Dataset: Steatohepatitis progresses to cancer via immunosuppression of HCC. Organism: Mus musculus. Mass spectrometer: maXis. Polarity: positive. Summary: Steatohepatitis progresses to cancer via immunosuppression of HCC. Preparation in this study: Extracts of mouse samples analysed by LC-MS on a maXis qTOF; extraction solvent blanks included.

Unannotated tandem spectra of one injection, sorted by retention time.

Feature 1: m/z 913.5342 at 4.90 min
191.1138 | 103; 335.2399 | 154; 353.2474 | 523; 354.2508 | 147; 355.2633 | 1000; 356.2705 | 242
371.2617 | 912; 372.2646 | 347; 373.2740 | 948; 374.2804 | 385; 389.2700 | 917; 390.2754 | 146
391.2813 | 196; 407.2793 | 905; 408.2792 | 224; 409.2853 | 120; 413.2694 | 168; 425.3011 | 159
427.2727 | 169; 797.5497 | 103; 815.5572 | 260; 859.5089 | 95

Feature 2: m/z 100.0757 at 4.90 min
98.0112 | 126; 100.0773 | 1000

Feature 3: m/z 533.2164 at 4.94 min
142.9398 | 733; 177.1303 | 104; 183.1272 | 159; 355.2668 | 203; 411.2158 | 116; 413.2850 | 139
414.2839 | 156; 415.3162 | 139; 417.2383 | 403; 430.2324 | 156; 435.2432 | 252; 435.3515 | 125
448.2406 | 110; 483.2665 | 188; 511.2567 | 177; 513.2099 | 116; 513.2459 | 148; 530.2561 | 130
530.3266 | 162; 530.3572 | 128; 531.3442 | 229; 533.2113 | 1000

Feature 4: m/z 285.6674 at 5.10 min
95.0830 | 83; 131.0834 | 79; 164.0834 | 103; 170.0972 | 102; 183.0850 | 97; 185.1332 | 90
197.1080 | 104; 203.1008 | 86; 206.1140 | 202; 215.1225 | 528; 218.1265 | 94; 224.1277 | 1000
233.1315 | 463; 242.1380 | 455; 251.1430 | 593; 260.1465 | 581; 263.1517 | 113; 271.1234 | 103
272.1544 | 448; 274.1649 | 83; 283.1209 | 78; 283.1655 | 128

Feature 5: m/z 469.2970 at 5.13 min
159.1188 | 142; 355.2653 | 511; 401.7555 | 128; 410.2578 | 406; 410.7587 | 197; 411.2243 | 254
419.2670 | 546; 419.7643 | 255; 428.2746 | 353; 428.7718 | 155; 429.2330 | 540; 431.2770 | 127
437.2799 | 136; 446.2822 | 453; 446.7812 | 202; 447.2431 | 1000; 448.2425 | 180; 448.7838 | 187
457.7871 | 626; 458.2896 | 308; 465.2547 | 611; 466.2599 | 135

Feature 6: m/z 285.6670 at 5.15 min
133.0980 | 110; 149.0119 | 90; 172.1036 | 89; 200.1182 | 95; 206.1151 | 248; 215.1227 | 351
217.1175 | 92; 218.1296 | 106; 224.1271 | 980; 225.1262 | 242; 233.1327 | 646; 242.1379 | 587
251.1445 | 1000; 253.7670 | 102; 254.1504 | 128; 260.1495 | 692; 263.1547 | 236; 269.1072 | 102
271.1194 | 109; 272.1601 | 524; 274.1615 | 115; 283.1613 | 254

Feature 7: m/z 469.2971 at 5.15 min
159.1182 | 164; 355.2646 | 613; 356.2682 | 162; 373.2725 | 160; 392.2467 | 174; 410.2600 | 591
410.7626 | 397; 411.2255 | 237; 419.2651 | 607; 419.7686 | 375; 428.2692 | 337; 428.7693 | 159
429.2312 | 480; 437.2707 | 195; 446.2789 | 663; 446.7838 | 218; 447.2444 | 1000; 448.2464 | 249
448.7814 | 184; 457.7893 | 764; 458.2901 | 245; 465.2533 | 710

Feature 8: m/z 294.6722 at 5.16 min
81.0692 | 478; 113.9631 | 865; 130.9812 | 315; 154.9910 | 1000; 168.1079 | 306; 178.0250 | 297
205.0996 | 324; 209.1014 | 324; 214.1037 | 729; 220.0807 | 324; 223.1088 | 514; 230.1283 | 387
234.1180 | 504; 234.7923 | 315; 241.1125 | 306; 256.8547 | 342; 271.1685 | 297; 272.1572 | 487
279.2357 | 423; 282.1649 | 604; 284.3566 | 324; 293.1654 | 450

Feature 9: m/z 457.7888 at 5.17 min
93.0723 | 167; 119.0937 | 222; 121.1026 | 348; 132.0873 | 187; 139.0443 | 197; 173.1369 | 273
263.1654 | 177; 293.2227 | 182; 343.2111 | 232; 355.2629 | 348; 362.2311 | 1000; 410.2486 | 242
415.1216 | 167; 422.2622 | 338; 427.7548 | 273; 437.7762 | 172; 441.2804 | 187; 441.3084 | 192
445.2090 | 338; 445.7777 | 348; 455.2424 | 242; 456.2422 | 444

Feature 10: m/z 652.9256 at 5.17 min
159.1183 | 50; 173.1334 | 54; 199.1491 | 52; 337.2498 | 56; 355.2648 | 391; 356.2628 | 97
373.2797 | 158; 411.2256 | 71; 429.2314 | 201; 447.2414 | 242; 448.2486 | 97; 465.2455 | 174
466.2574 | 101; 605.3881 | 63; 614.9089 | 54; 632.4170 | 1000; 632.9127 | 568; 633.4145 | 267
633.9284 | 66; 641.4171 | 111; 641.9218 | 102; 642.4214 | 64

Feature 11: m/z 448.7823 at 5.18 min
81.0680 | 189; 133.1045 | 182; 135.1173 | 171; 145.1027 | 243; 161.1330 | 204; 163.1136 | 229
199.1471 | 168; 336.2045 | 179; 355.2678 | 1000; 373.2754 | 611; 410.2569 | 179; 410.7643 | 214
411.2264 | 375; 413.3057 | 239; 419.2583 | 482; 428.2740 | 236; 429.2355 | 361; 437.2722 | 196
446.2653 | 254; 446.2934 | 250; 446.7892 | 393; 447.2476 | 768

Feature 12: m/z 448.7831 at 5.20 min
137.0937 | 167; 147.1166 | 150; 159.1156 | 225; 161.1310 | 239; 212.1679 | 154; 285.1168 | 157
335.2473 | 170; 337.2491 | 199; 355.2635 | 1000; 356.2727 | 350; 373.2770 | 376; 392.2513 | 167
410.7582 | 327; 419.2645 | 356; 428.2692 | 147; 429.2410 | 163; 429.2735 | 154; 430.2412 | 235
431.2814 | 232; 437.2773 | 252; 446.2635 | 173; 447.2418 | 438

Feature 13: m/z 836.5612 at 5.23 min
337.2552 | 50; 353.2493 | 63; 355.2641 | 345; 356.2695 | 89; 371.2654 | 62; 373.2784 | 269
374.2789 | 81; 391.2821 | 55; 411.2210 | 50; 426.3224 | 109; 429.2598 | 110; 431.2781 | 1000
432.2808 | 228; 447.2443 | 153; 448.2488 | 54; 465.2542 | 122; 466.2595 | 67; 483.2601 | 57
632.4140 | 169; 632.9117 | 129; 633.4125 | 73; 836.5602 | 281

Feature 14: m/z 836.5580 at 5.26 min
353.2467 | 95; 355.2645 | 274; 356.2726 | 84; 371.2621 | 79; 373.2735 | 203; 374.2769 | 51
406.2394 | 44; 407.2835 | 74; 408.2870 | 50; 424.3087 | 87; 426.3250 | 42; 429.2646 | 358
430.2699 | 109; 431.2795 | 1000; 432.2847 | 175; 447.2430 | 71; 465.2540 | 50; 631.4075 | 101
632.4182 | 100; 632.9234 | 87; 836.5661 | 78

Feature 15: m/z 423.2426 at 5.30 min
133.1012 | 266; 151.1172 | 299; 153.0914 | 276; 171.1148 | 266; 179.1431 | 257; 189.1111 | 206
217.1480 | 220; 239.1262 | 210; 242.1922 | 262; 277.2209 | 720; 295.2246 | 570; 311.1663 | 234
323.2610 | 224; 353.2504 | 1000; 354.2498 | 238; 355.2566 | 538; 371.2686 | 336; 373.2795 | 425
389.2707 | 958; 390.2770 | 276; 402.2751 | 243; 421.2526 | 299

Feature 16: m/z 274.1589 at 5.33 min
134.0640 | 147; 147.0607 | 161; 148.9593 | 185; 161.8299 | 156; 193.0504 | 175; 203.1023 | 156
205.1087 | 161; 206.1182 | 280; 215.1217 | 360; 224.1252 | 1000; 231.1077 | 194; 233.1355 | 488
245.1397 | 175; 255.1542 | 152; 258.2008 | 142; 260.1461 | 246; 262.0679 | 133; 263.1323 | 175
265.1442 | 142; 266.1169 | 152; 271.1546 | 251; 272.1541 | 346

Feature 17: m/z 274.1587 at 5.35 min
107.0875 | 329; 143.0592 | 318; 149.1411 | 276; 183.1188 | 318; 185.0256 | 218; 192.0944 | 265
195.1382 | 412; 198.1094 | 206; 199.1028 | 282; 215.1217 | 618; 224.1234 | 665; 226.1130 | 224
233.1331 | 523; 242.1346 | 500; 245.1409 | 276; 255.1684 | 600; 260.1496 | 335; 263.1519 | 500
265.1443 | 235; 271.0704 | 200; 272.1570 | 1000; 274.1608 | 447

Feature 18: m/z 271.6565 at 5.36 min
93.0648 | 317; 95.0884 | 463; 113.9661 | 366; 123.0249 | 317; 157.0508 | 390; 168.1085 | 354
175.0197 | 317; 195.1391 | 1000; 196.1312 | 354; 204.0911 | 402; 205.0990 | 354; 206.1170 | 415
219.0835 | 342; 223.1519 | 329; 224.1297 | 976; 231.0551 | 402; 241.1119 | 354; 251.1311 | 329
255.1585 | 866; 262.8477 | 537; 263.1451 | 342; 270.1470 | 439

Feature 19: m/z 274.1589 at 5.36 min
113.9672 | 331; 131.9804 | 283; 135.0097 | 276; 154.9928 | 268; 181.0746 | 252; 181.0949 | 291
187.1511 | 252; 196.1192 | 362; 215.1209 | 866; 219.1435 | 268; 224.1269 | 1000; 232.1200 | 378
233.1336 | 472; 241.1323 | 268; 250.1327 | 268; 254.1434 | 252; 260.1465 | 646; 262.1163 | 496
263.1594 | 409; 268.9577 | 276; 271.2748 | 268; 272.1584 | 764

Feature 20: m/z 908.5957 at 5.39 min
321.2552 | 47; 339.2702 | 59; 355.2607 | 65; 373.2711 | 59; 464.2833 | 1000; 465.2863 | 241
466.2835 | 78; 482.2906 | 145; 500.3053 | 954; 501.3100 | 355; 502.3058 | 86

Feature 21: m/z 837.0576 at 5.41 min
355.2653 | 152; 373.2724 | 104; 374.2770 | 43; 426.3247 | 140; 431.2784 | 1000; 432.2830 | 221
465.2518 | 42; 632.4161 | 238; 632.9157 | 131; 633.4164 | 74

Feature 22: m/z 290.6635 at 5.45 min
95.0851 | 95; 131.0046 | 182; 133.1042 | 167; 146.0606 | 106; 193.1106 | 133; 196.1164 | 91
217.2005 | 114; 219.0987 | 129; 221.0638 | 91; 221.0889 | 106; 223.0585 | 129; 227.0969 | 121
233.1255 | 151; 243.1381 | 91; 249.1120 | 144; 252.1394 | 186; 253.1767 | 151; 261.1441 | 163
270.1507 | 144; 271.1346 | 163; 279.1562 | 1000; 279.2152 | 95

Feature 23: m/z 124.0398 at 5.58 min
121.0064 | 21; 124.0398 | 1000

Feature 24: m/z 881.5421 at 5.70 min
245.1541 | 47; 337.2569 | 42; 355.2666 | 1000; 356.2703 | 161; 357.2737 | 42; 373.2749 | 556
374.2794 | 186; 391.2892 | 194; 392.2896 | 52; 470.3485 | 132; 471.3533 | 46; 783.5823 | 125
784.5900 | 56; 855.5328 | 44

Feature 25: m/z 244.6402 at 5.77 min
135.0656 | 44; 135.1140 | 73; 150.0648 | 48; 157.0560 | 47; 165.0718 | 63; 170.0773 | 143
176.0835 | 44; 183.1028 | 42; 184.0935 | 86; 187.1028 | 52; 197.1040 | 61; 206.1181 | 128
215.1232 | 152; 215.1823 | 50; 217.0761 | 45; 221.0716 | 44; 224.1265 | 426; 224.1958 | 51
224.2588 | 50; 233.1316 | 574; 233.2168 | 52; 242.1368 | 1000

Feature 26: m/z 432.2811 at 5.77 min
85.0284 | 35; 107.0869 | 70; 131.0893 | 68; 155.1110 | 35; 210.0693 | 36; 231.1759 | 44
330.6974 | 47; 355.2609 | 79; 356.2724 | 43; 373.2806 | 46; 376.2626 | 33; 382.9081 | 46
397.3236 | 43; 400.2210 | 35; 413.2603 | 54; 413.3063 | 163; 414.3235 | 55; 415.3188 | 166
429.3649 | 35; 430.2532 | 65; 430.3144 | 41; 432.2812 | 1000

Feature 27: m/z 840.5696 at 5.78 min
357.2726 | 52; 374.2782 | 40; 431.2784 | 1000; 432.2825 | 267; 449.2850 | 69; 840.5674 | 98

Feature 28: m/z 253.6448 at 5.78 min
123.1196 | 105; 124.1123 | 141; 128.0706 | 127; 156.0666 | 123; 169.1023 | 114; 185.0499 | 100
199.1728 | 105; 203.1064 | 164; 207.1151 | 100; 211.0831 | 141; 214.0132 | 100; 219.1772 | 114
221.0759 | 86; 224.1304 | 91; 234.2034 | 86; 239.1516 | 132; 242.1085 | 146; 242.1369 | 1000
243.1328 | 118; 246.1268 | 136; 252.1075 | 132; 252.1403 | 114

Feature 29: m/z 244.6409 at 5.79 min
143.0556 | 73; 147.1142 | 49; 149.9957 | 52; 157.0998 | 64; 164.0782 | 52; 177.0891 | 88
181.0592 | 47; 186.8318 | 52; 189.0909 | 65; 190.0863 | 58; 194.0993 | 52; 197.0898 | 50
206.1159 | 88; 208.0820 | 93; 213.1046 | 78; 215.1200 | 157; 224.1288 | 411; 226.1219 | 58
228.2355 | 58; 230.0417 | 71; 233.1319 | 734; 242.1381 | 1000

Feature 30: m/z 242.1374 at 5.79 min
130.0544 | 61; 145.1039 | 54; 163.0701 | 84; 164.0629 | 79; 169.0708 | 69; 175.0401 | 56
205.0979 | 82; 206.1699 | 64; 215.1277 | 100; 216.1171 | 77; 224.1275 | 233; 233.0994 | 84
233.1320 | 1000; 242.1377 | 972

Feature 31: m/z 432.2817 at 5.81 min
119.0527 | 75; 123.0830 | 92; 131.0858 | 67; 145.0364 | 61; 147.1177 | 81; 155.0866 | 75
161.1371 | 77; 173.1326 | 90; 183.1454 | 63; 191.1893 | 59; 217.1667 | 65; 231.1768 | 84
374.2903 | 83; 390.7204 | 65; 413.3009 | 96; 413.3346 | 153; 414.2621 | 61; 414.3149 | 140
415.3237 | 197; 430.2512 | 71; 430.3114 | 143; 432.2785 | 1000

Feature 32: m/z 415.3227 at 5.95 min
81.0701 | 179; 147.1195 | 115; 159.1181 | 140; 173.1338 | 162; 177.1374 | 117; 183.1145 | 117
189.1682 | 151; 203.1848 | 142; 213.1685 | 274; 215.1825 | 201; 251.1748 | 120; 254.2034 | 156
255.2186 | 126; 264.9935 | 142; 317.2254 | 117; 357.2766 | 285; 358.2895 | 129; 397.3114 | 1000
398.3188 | 115; 413.2629 | 701; 413.3039 | 377; 415.3254 | 625

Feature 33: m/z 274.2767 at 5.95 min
74.9716 | 100; 81.0689 | 96; 119.0948 | 163; 157.1028 | 105; 167.0858 | 92; 173.0633 | 88
176.1133 | 130; 199.1051 | 105; 205.0779 | 79; 205.2331 | 105; 212.1073 | 100; 217.0908 | 100
224.1358 | 109; 226.8077 | 88; 230.0708 | 105; 236.1262 | 151; 252.0811 | 100; 255.1019 | 84
256.1477 | 100; 256.2642 | 151; 272.2611 | 230; 274.2776 | 1000

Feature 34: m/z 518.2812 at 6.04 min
373.2276 | 53; 383.3258 | 50; 395.2250 | 57; 413.2380 | 439; 414.2457 | 177; 415.2449 | 44
431.2495 | 623; 432.2567 | 169; 449.2575 | 388; 450.2535 | 130; 451.2654 | 48; 465.2553 | 41
467.2675 | 458; 468.2694 | 111; 493.2460 | 102; 495.2024 | 91; 495.2660 | 1000; 496.2699 | 138
513.2764 | 63; 515.2556 | 49; 515.3147 | 62; 515.3597 | 50

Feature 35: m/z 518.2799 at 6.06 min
81.0695 | 55; 147.1189 | 54; 330.2361 | 66; 379.2802 | 55; 395.2288 | 215; 413.2405 | 226
431.2474 | 488; 432.2480 | 126; 449.2596 | 568; 450.2615 | 156; 465.2507 | 94; 467.2677 | 487
468.2719 | 92; 469.2668 | 62; 472.2735 | 58; 493.2361 | 73; 495.2633 | 1000; 496.2600 | 228
513.2623 | 55; 515.3713 | 63; 516.3082 | 68; 516.3464 | 68

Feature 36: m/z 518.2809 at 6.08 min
109.1000 | 86; 197.0657 | 75; 355.2180 | 76; 395.2314 | 126; 395.4803 | 87; 413.2409 | 604
414.2398 | 204; 431.2460 | 818; 432.2498 | 89; 449.2593 | 803; 450.2713 | 104; 453.1768 | 89
465.2550 | 259; 466.2419 | 87; 467.2711 | 652; 468.2732 | 173; 495.2602 | 1000; 496.2611 | 242
498.4974 | 87; 507.5012 | 87; 513.2678 | 104; 515.3754 | 80

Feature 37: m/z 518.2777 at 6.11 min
233.1648 | 111; 355.2135 | 102; 385.2167 | 102; 395.2217 | 143; 413.2352 | 467; 414.2406 | 115
415.2401 | 92; 431.2488 | 688; 432.2479 | 129; 449.2625 | 649; 450.2618 | 95; 465.2579 | 171
467.2751 | 492; 468.2724 | 182; 485.2381 | 95; 493.2448 | 159; 495.2630 | 1000; 496.2681 | 236
497.2920 | 97; 502.3615 | 97; 513.2749 | 109; 515.3660 | 118

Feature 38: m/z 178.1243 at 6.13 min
104.0539 | 114; 121.0649 | 85; 130.9987 | 102; 149.0168 | 77; 150.0218 | 89; 158.0852 | 130
166.9927 | 49; 167.0198 | 118; 167.0378 | 77; 168.0293 | 98; 178.1252 | 1000

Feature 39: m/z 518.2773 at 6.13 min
254.2558 | 158; 277.1427 | 135; 297.1337 | 185; 323.2553 | 142; 413.2391 | 662; 414.2247 | 177
431.2519 | 415; 432.2479 | 292; 435.7156 | 169; 449.2603 | 461; 450.2601 | 161; 450.2895 | 150
465.2520 | 242; 467.2790 | 431; 485.2839 | 208; 495.1889 | 165; 495.2629 | 1000; 496.2771 | 446
499.2307 | 150; 515.2645 | 138; 515.3174 | 142; 515.3672 | 227

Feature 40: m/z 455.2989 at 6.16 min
124.0758 | 32; 126.0205 | 46; 144.1028 | 37; 159.1247 | 36; 177.0078 | 29; 217.1579 | 30
219.1752 | 55; 241.1232 | 34; 257.2325 | 28; 272.2922 | 31; 316.1718 | 32; 321.6784 | 39
333.1332 | 28; 392.1612 | 29; 409.2168 | 30; 411.2461 | 40; 413.2636 | 58; 426.2561 | 32
433.2419 | 29; 453.1887 | 229; 453.2994 | 57; 455.2964 | 1000

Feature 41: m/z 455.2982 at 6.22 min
98.0200 | 80; 143.0917 | 68; 164.1183 | 70; 188.0122 | 73; 197.0995 | 80; 209.1622 | 65
216.1751 | 87; 241.1643 | 68; 242.1093 | 80; 323.0804 | 65; 332.1028 | 126; 365.2676 | 73
404.2036 | 65; 413.2617 | 73; 414.1400 | 73; 416.2889 | 80; 421.2495 | 99; 438.3393 | 68
453.1914 | 346; 453.2333 | 107; 453.3717 | 87; 455.2989 | 1000

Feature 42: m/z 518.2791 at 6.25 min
353.2468 | 78; 371.2504 | 69; 373.2672 | 60; 395.2254 | 90; 396.2285 | 51; 413.2360 | 323
414.2445 | 70; 431.2495 | 467; 432.2524 | 184; 448.2522 | 66; 449.2569 | 287; 450.2600 | 177
467.2686 | 361; 471.2916 | 61; 490.2864 | 56; 495.1980 | 55; 495.2643 | 1000; 496.2635 | 288
513.2680 | 56; 514.3850 | 49; 515.3461 | 62; 515.3933 | 62

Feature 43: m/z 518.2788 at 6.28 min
201.9840 | 80; 223.1394 | 80; 299.1577 | 80; 395.2290 | 145; 396.2493 | 76; 413.2411 | 313
414.2330 | 107; 415.2512 | 94; 431.2491 | 489; 432.2467 | 100; 449.2630 | 330; 450.2584 | 105
455.2538 | 73; 467.2656 | 491; 468.2747 | 187; 485.2752 | 122; 495.2631 | 1000; 496.2685 | 153
497.2676 | 89; 501.3226 | 88; 513.2770 | 153; 516.3130 | 80

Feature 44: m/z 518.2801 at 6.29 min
135.1182 | 75; 329.1886 | 77; 353.2549 | 107; 355.2595 | 72; 371.2640 | 164; 373.2730 | 110
395.2321 | 235; 413.2414 | 544; 414.2430 | 127; 416.2263 | 72; 431.2466 | 482; 432.2609 | 140
449.1512 | 74; 449.2631 | 353; 465.2576 | 90; 467.2678 | 401; 468.2822 | 96; 495.2657 | 1000
496.2719 | 138; 497.3300 | 77; 501.3622 | 92; 513.2661 | 114

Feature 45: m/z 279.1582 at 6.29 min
147.1166 | 553; 150.0319 | 437; 151.0440 | 291; 157.0182 | 281; 159.1198 | 272; 161.0738 | 330
177.0878 | 757; 184.0824 | 350; 190.1049 | 485; 200.1178 | 311; 225.1364 | 1000; 225.8535 | 281
233.1295 | 515; 236.8234 | 330; 237.1390 | 748; 245.1441 | 301; 248.1503 | 485; 261.1391 | 262
263.1581 | 505; 266.1356 | 330; 266.1587 | 281; 279.1615 | 650

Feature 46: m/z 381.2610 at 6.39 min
83.0848 | 86; 135.1187 | 86; 153.0749 | 88; 156.0840 | 94; 161.0639 | 72; 173.1021 | 105
185.0961 | 72; 213.1661 | 72; 221.1599 | 99; 238.0288 | 75; 244.0475 | 86; 249.1859 | 83
287.1570 | 110; 319.1270 | 80; 339.2201 | 113; 343.2276 | 91; 346.1780 | 94; 357.1989 | 77
363.2827 | 88; 379.2636 | 122; 379.6986 | 97; 381.2646 | 1000

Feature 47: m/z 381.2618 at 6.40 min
84.0815 | 61; 91.0038 | 69; 115.0520 | 51; 143.0829 | 59; 145.1005 | 63; 161.1183 | 47
163.1134 | 65; 204.1177 | 55; 217.2024 | 67; 263.1284 | 53; 311.1895 | 61; 331.2156 | 71
334.1395 | 61; 343.1818 | 73; 343.2393 | 55; 352.2402 | 55; 361.6723 | 53; 364.2909 | 53
367.7487 | 65; 379.2523 | 118; 379.3250 | 55; 381.2660 | 1000

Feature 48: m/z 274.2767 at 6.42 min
109.0627 | 99; 121.1015 | 131; 125.8473 | 102; 128.0514 | 150; 140.1569 | 91; 146.0561 | 102
195.1059 | 153; 201.0819 | 109; 224.1294 | 212; 230.8535 | 95; 233.1319 | 109; 245.1280 | 128
247.0536 | 95; 250.0794 | 124; 253.7767 | 106; 254.1486 | 168; 256.2704 | 204; 259.2106 | 109
262.1027 | 113; 263.1540 | 106; 265.1483 | 99; 274.2796 | 1000

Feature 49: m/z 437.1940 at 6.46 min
121.0956 | 618; 143.0874 | 456; 173.1354 | 471; 173.1535 | 471; 186.1020 | 515; 217.1555 | 471
227.1424 | 573; 229.1335 | 500; 236.1738 | 456; 256.1786 | 588; 260.1328 | 618; 274.9798 | 485
303.1203 | 1000; 304.2183 | 691; 328.2726 | 471; 348.7388 | 485; 353.2576 | 882; 369.1270 | 456
417.2925 | 456; 417.3408 | 603; 426.2557 | 544; 426.6772 | 515

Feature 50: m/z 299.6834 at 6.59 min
81.0675 | 111; 147.1190 | 73; 183.1086 | 115; 199.1480 | 84; 205.1187 | 94; 217.0134 | 111
220.1370 | 115; 224.1239 | 155; 225.1274 | 94; 229.1381 | 73; 238.1453 | 302; 247.1478 | 434
256.1519 | 883; 258.2190 | 84; 265.1584 | 1000; 265.1904 | 90; 265.9065 | 96; 274.1696 | 182
275.1673 | 96; 276.8880 | 86; 277.1680 | 239; 287.1660 | 76

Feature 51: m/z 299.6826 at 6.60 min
81.0711 | 65; 135.1165 | 104; 177.1265 | 76; 215.1164 | 135; 220.1328 | 81; 224.1278 | 117
229.1383 | 208; 233.1325 | 121; 234.8692 | 81; 238.1464 | 187; 245.1970 | 69; 247.1499 | 307
256.1542 | 1000; 257.1539 | 149; 258.1489 | 68; 265.1591 | 523; 268.1604 | 149; 274.1698 | 89
276.1593 | 65; 277.1714 | 230; 283.1731 | 81; 286.1825 | 96

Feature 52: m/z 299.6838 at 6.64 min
109.1004 | 77; 121.0728 | 73; 121.0998 | 96; 145.1015 | 73; 147.1152 | 123; 159.1165 | 110
178.1013 | 107; 187.1093 | 94; 187.1549 | 80; 215.1294 | 142; 224.1262 | 137; 229.1376 | 222
232.1391 | 94; 238.1415 | 281; 247.1486 | 564; 256.1557 | 441; 259.1584 | 105; 265.1588 | 1000
266.1618 | 94; 274.1632 | 238; 277.1676 | 173; 286.1740 | 276

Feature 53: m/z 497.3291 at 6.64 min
147.1194 | 94; 161.1313 | 81; 337.2568 | 88; 383.2961 | 78; 406.7730 | 93; 429.2976 | 86
438.2928 | 450; 447.7959 | 78; 456.2998 | 115; 459.3103 | 220; 465.3055 | 615; 465.5358 | 77
465.8109 | 316; 466.3192 | 129; 474.3134 | 1000; 474.8135 | 474; 475.2777 | 169; 475.3295 | 112
476.2738 | 153; 493.2850 | 117; 495.3338 | 105; 497.3238 | 184

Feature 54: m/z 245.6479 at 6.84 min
82.0774 | 228; 93.0694 | 240; 95.0836 | 386; 97.0511 | 203; 97.1363 | 184; 121.1049 | 203
148.0638 | 203; 149.1316 | 354; 170.0741 | 177; 177.0800 | 190; 186.1076 | 209; 192.1104 | 203
203.0595 | 209; 207.1291 | 240; 216.1328 | 424; 225.1230 | 203; 225.1353 | 310; 226.1374 | 203
234.1391 | 1000; 236.1429 | 209; 237.1506 | 335; 243.1489 | 544

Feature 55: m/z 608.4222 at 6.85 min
135.1185 | 57; 161.1336 | 56; 175.1497 | 72; 201.1669 | 58; 207.1375 | 56; 215.1807 | 100
247.1734 | 96; 261.1864 | 56; 357.2824 | 840; 358.2843 | 270; 395.2254 | 130; 413.2399 | 345
431.2491 | 484; 432.2500 | 97; 447.2436 | 74; 449.2600 | 589; 450.2721 | 89; 467.2665 | 211
468.2755 | 68; 599.4232 | 95; 599.9215 | 132; 608.4213 | 1000

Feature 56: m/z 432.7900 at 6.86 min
119.0853 | 60; 149.1340 | 70; 161.1334 | 62; 247.1729 | 69; 357.2817 | 1000; 358.2828 | 177
394.2713 | 93; 394.7671 | 67; 403.2705 | 325; 403.7722 | 225; 404.2739 | 71; 412.2767 | 699
412.7787 | 329; 413.2361 | 443; 413.2766 | 135; 414.2395 | 153; 414.3035 | 51; 421.2806 | 780
421.7787 | 355; 422.2829 | 63; 431.2092 | 55; 431.2475 | 703

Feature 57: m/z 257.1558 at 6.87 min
95.0868 | 64; 109.1013 | 112; 135.1190 | 72; 137.0586 | 80; 161.1357 | 60; 170.0773 | 82
177.0884 | 82; 178.0937 | 68; 180.0945 | 68; 184.0980 | 92; 193.0952 | 65; 197.1015 | 84
204.1117 | 78; 216.1273 | 100; 217.0768 | 66; 225.1348 | 681; 233.1322 | 103; 234.1400 | 1000
237.1425 | 286; 243.1440 | 255; 246.1486 | 563; 255.1572 | 117

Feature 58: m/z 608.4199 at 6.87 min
121.0995 | 52; 149.1327 | 68; 161.1332 | 48; 261.1822 | 55; 275.1994 | 47; 339.2686 | 55
357.2801 | 1000; 358.2833 | 204; 395.2314 | 95; 413.2355 | 230; 421.2808 | 59; 431.2461 | 330
432.2492 | 128; 447.2448 | 96; 449.2585 | 584; 450.2634 | 151; 467.2672 | 226; 468.2751 | 48
590.4109 | 43; 599.4115 | 84; 599.9140 | 55; 608.4216 | 654

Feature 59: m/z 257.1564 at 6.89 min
79.0529 | 64; 107.0856 | 97; 121.1041 | 172; 147.1129 | 71; 149.1351 | 109; 164.0819 | 83
170.0788 | 198; 177.0859 | 98; 178.0953 | 117; 179.0821 | 79; 184.0978 | 91; 191.1011 | 62
197.1014 | 70; 207.1283 | 61; 225.1339 | 599; 226.1349 | 94; 233.1331 | 87; 234.1403 | 1000
237.1428 | 168; 243.1477 | 219; 246.1479 | 569; 255.1552 | 232

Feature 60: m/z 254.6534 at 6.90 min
81.0685 | 150; 96.0912 | 59; 119.0852 | 74; 130.0470 | 107; 160.0721 | 64; 175.0886 | 84
178.0960 | 91; 178.9115 | 56; 184.0976 | 120; 197.1062 | 152; 197.1423 | 81; 199.0692 | 104
199.1147 | 58; 207.1241 | 66; 225.0972 | 58; 225.1353 | 625; 233.1239 | 109; 234.1410 | 1000
237.0797 | 59; 243.1456 | 180; 246.1501 | 84; 253.1133 | 63
